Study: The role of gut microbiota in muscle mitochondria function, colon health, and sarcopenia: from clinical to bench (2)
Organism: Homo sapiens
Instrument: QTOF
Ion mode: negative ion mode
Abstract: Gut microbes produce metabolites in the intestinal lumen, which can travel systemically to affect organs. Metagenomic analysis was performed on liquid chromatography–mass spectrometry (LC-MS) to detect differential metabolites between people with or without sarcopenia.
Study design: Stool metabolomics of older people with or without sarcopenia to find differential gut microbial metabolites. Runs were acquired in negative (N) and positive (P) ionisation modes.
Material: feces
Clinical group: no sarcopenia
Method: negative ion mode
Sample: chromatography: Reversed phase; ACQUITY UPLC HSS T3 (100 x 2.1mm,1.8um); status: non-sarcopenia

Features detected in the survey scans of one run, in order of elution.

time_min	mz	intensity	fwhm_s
0.14	155.977	3.3e2	10
0.39	463.892	2.6e2	4
0.42	605.884	3.0e2	16
0.45	264.933	3.2e2	5
0.59	197.962	3.3e2	5
0.68	287.110	7.1e2	2
0.68	281.248	4.3e2	2
0.69	687.023	1.0e3	1
0.69	194.928	9.3e2	2
0.69	291.989	9.3e2	2
0.69	369.111	5.5e2	2
0.70	276.930	9.3e2	2
0.70	440.936	8.3e2	2
0.70	693.042	7.4e2	2
0.71	194.989	5.7e2	2
0.71	709.018	5.2e2	2
0.71	478.983	4.2e2	2
0.71	613.039	3.2e2	2
0.72	260.981	7.0e2	3
0.72	236.856	6.5e2	2
0.73	156.931	8.4e2	1
0.74	210.843	9.1e2	3
0.74	460.647	6.7e2	2
0.74	154.881	6.3e2	3
0.74	212.839	6.0e2	2
0.74	300.749	5.1e2	2
0.74	328.756	5.0e2	2
0.75	208.845	8.6e2	2
0.75	592.537	8.3e2	2
0.75	594.536	7.9e2	2
0.75	272.795	7.0e2	2
0.75	326.759	6.8e2	2
0.75	520.603	6.8e2	2
0.75	576.563	6.6e2	2
0.75	578.561	6.5e2	2
0.75	476.621	6.1e2	2
0.75	288.769	5.5e2	2
0.75	211.971	4.0e2	2
0.76	955.969	9.6e2	3
0.76	539.137	5.1e2	2
0.77	168.914	8.6e2	3
0.77	139.007	7.7e2	2
0.77	124.992	6.2e2	2
0.77	178.022	8.7e2	3
0.78	198.976	7.8e2	2
0.79	486.090	1.0e3	2
0.79	611.039	6.9e2	2
0.79	218.037	4.0e2	2
0.79	131.083	3.9e2	5
0.80	250.031	7.7e2	2
0.80	341.107	6.2e2	2
0.80	145.098	5.1e2	2
0.80	194.989	4.5e2	2
0.81	249.978	9.1e2	2
0.81	196.059	9.0e2	2
0.81	366.075	8.4e2	2
0.81	118.051	7.8e2	4
0.81	145.062	6.8e2	6
0.81	184.060	4.7e2	2
0.81	149.102	4.4e2	3
0.81	258.083	3.4e2	2
0.81	393.893	2.3e2	2
0.82	71.014	9.8e2	3
0.82	161.045	9.4e2	5
0.82	100.041	9.1e2	2
0.82	189.957	7.5e2	2
0.82	287.051	7.2e2	2
0.82	110.073	6.9e2	2
0.82	156.067	6.7e2	2
0.82	295.104	6.1e2	2
0.82	124.007	5.9e2	7
0.82	131.035	5.0e2	3
0.82	101.003	4.7e2	3
0.82	154.016	4.3e2	4
0.82	142.051	4.1e2	4
0.82	331.079	9.9e2	2
0.82	260.078	8.9e2	3
0.82	149.046	8.3e2	2
0.82	172.008	8.2e2	2
0.82	318.130	7.7e2	3
0.82	84.046	6.8e2	2
0.82	187.108	6.0e2	3
0.82	255.064	5.9e2	2
0.82	262.027	5.2e2	3
0.82	251.077	4.6e2	2
0.82	281.248	3.9e2	3
0.82	237.061	3.9e2	2
0.82	231.098	3.4e2	2
0.82	112.040	2.8e2	2
0.83	317.063	1.0e3	2
0.83	191.056	1.0e3	3
0.83	115.004	1.0e3	3
0.83	187.072	9.0e2	3
0.83	235.918	8.7e2	2
0.83	175.026	8.3e2	3
0.83	73.030	7.9e2	3
0.83	214.083	7.8e2	2
0.83	177.041	5.9e2	2
0.83	185.022	4.6e2	2
0.83	449.105	3.7e2	2
0.83	159.031	3.5e2	2
0.83	94.031	3.4e2	2
0.83	243.098	3.3e2	2
0.84	351.056	9.6e2	3
0.84	244.093	6.8e2	3
0.84	221.067	6.7e2	4
0.84	157.863	6.3e2	4
0.85	196.810	9.9e2	2
0.85	163.840	9.0e2	3
0.85	955.969	8.6e2	9
0.85	103.040	7.9e2	3
0.85	139.007	7.6e2	2
0.85	163.061	6.7e2	4
0.85	110.985	6.5e2	26
0.85	124.991	6.4e2	2
0.85	173.057	5.1e2	2
0.85	203.799	5.0e2	2
0.85	132.067	4.6e2	3
0.85	323.097	4.4e2	3
0.85	313.068	4.4e2	2
0.85	228.099	4.3e2	3
0.85	957.966	3.1e2	4
0.86	80.966	9.3e2	3
0.86	80.917	9.1e2	3
0.86	292.103	9.0e2	2
0.86	181.839	8.5e2	5
0.86	154.918	7.9e2	8
0.86	160.062	7.5e2	3
0.86	279.038	6.8e2	3
0.86	243.062	6.3e2	4
0.86	129.020	4.5e2	11
0.86	128.072	3.9e2	5
0.86	225.847	3.5e2	6
0.86	139.888	3.0e2	3
0.86	217.860	6.6e2	5
0.86	96.922	5.0e2	3
0.87	128.892	3.5e2	2
0.87	176.901	2.9e2	6
0.88	151.026	9.2e2	7
0.88	243.899	7.8e2	13
0.88	156.904	7.5e2	4
0.88	179.953	7.2e2	3
0.88	303.921	7.0e2	3
0.88	154.934	6.5e2	3
0.88	217.901	6.4e2	3
0.88	305.917	5.7e2	3
0.88	155.910	5.0e2	2
0.88	139.873	4.9e2	9
0.88	178.978	3.9e2	2
0.88	204.000	3.8e2	2
0.89	186.884	1.0e3	5
0.89	170.884	1.0e3	7
0.89	245.896	5.9e2	13
0.89	168.914	5.5e2	3
0.89	134.962	5.0e2	3
0.89	276.929	4.2e2	3
0.89	180.948	4.1e2	3
0.89	121.923	3.8e2	12
0.90	180.067	3.9e2	7
0.91	254.949	3.0e2	6
0.91	141.017	5.4e2	3
0.91	200.945	4.6e2	13
0.91	291.989	2.7e2	4
0.93	122.025	7.0e2	6
0.93	78.035	5.2e2	4
0.94	322.021	5.1e2	4
0.94	358.836	3.8e2	2
0.95	118.942	4.2e2	13
0.95	352.825	3.7e2	4
0.95	330.842	3.3e2	4
0.95	82.954	2.3e2	4
0.96	374.807	3.6e2	12
0.96	218.904	3.6e2	7
0.96	151.887	3.1e2	5
0.96	260.873	6.0e2	14
0.96	203.886	5.8e2	14
0.96	336.856	5.3e2	15
0.96	181.937	4.9e2	18
0.96	186.040	3.5e2	5
0.96	174.077	3.2e2	5
0.97	358.839	4.2e2	4
0.97	198.808	3.9e2	5
0.97	176.837	3.3e2	5
0.97	178.834	3.2e2	3
0.97	270.830	2.8e2	4
0.98	130.088	9.6e2	4
0.98	210.900	5.6e2	11
0.98	384.934	4.7e2	10
0.99	269.913	8.4e2	10
0.99	245.869	3.6e2	11
1.00	227.904	6.1e2	9
1.01	249.978	8.9e2	5
1.01	165.913	7.5e2	13
1.01	133.051	7.0e2	5
1.02	225.933	5.3e2	9
1.02	291.989	3.7e2	2
1.02	184.062	3.5e2	3
1.02	185.875	3.2e2	15
1.03	201.889	9.4e2	14
1.03	141.017	4.2e2	6
